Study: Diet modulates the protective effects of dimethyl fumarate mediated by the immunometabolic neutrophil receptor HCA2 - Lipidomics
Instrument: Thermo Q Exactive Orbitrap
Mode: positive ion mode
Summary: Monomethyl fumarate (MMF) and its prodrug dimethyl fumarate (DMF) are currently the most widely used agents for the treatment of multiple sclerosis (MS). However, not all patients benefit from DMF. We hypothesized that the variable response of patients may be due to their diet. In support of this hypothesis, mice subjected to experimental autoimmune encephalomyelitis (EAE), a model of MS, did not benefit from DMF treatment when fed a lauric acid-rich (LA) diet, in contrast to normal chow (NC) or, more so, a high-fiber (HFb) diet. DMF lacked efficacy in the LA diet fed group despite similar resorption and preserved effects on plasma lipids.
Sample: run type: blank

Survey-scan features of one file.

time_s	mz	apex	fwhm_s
1764	1106.743	2.2e4	18
1764	1821.951	2.0e4	7
1765	675.879	2.2e4	75
1765	1222.275	2.0e4	26
1765	421.329	2.0e4	37
1765	1396.757	2.0e4	53
1765	1314.753	1.8e4	8
1765	948.818	1.7e4	21
1765	451.452	1.7e4	30
1768	762.821	3.7e4	870
1768	900.790	2.9e4	32
1768	1063.779	2.9e4	616
1768	1332.757	2.9e4	56
1768	1263.759	2.2e4	12
1768	1139.187	1.9e4	38
1769	617.568	2.0e4	105
1769	1210.795	2.0e4	12
1769	576.524	1.9e4	18
1769	985.810	1.7e4	8
1771	995.792	3.3e4	710
1771	482.406	1.7e4	16
1771	774.922	1.7e4	10
1772	832.873	2.5e4	83
1772	982.788	2.1e4	16
1772	829.083	2.0e4	23
1772	1183.766	1.5e4	12
1773	665.589	4.7e4	782
1773	481.890	2.8e4	46
1773	1026.060	2.1e4	34
1773	873.837	2.0e4	9
1773	850.788	1.8e4	34
1773	1130.790	1.8e4	19
1773	1139.822	1.8e4	12
1773	494.853	1.5e4	16
1775	1125.810	2.7e4	58
1775	680.868	2.0e4	17
1775	1145.784	1.9e4	16
1776	709.874	2.4e4	27
1776	896.883	2.3e4	25
1776	846.813	1.8e4	13
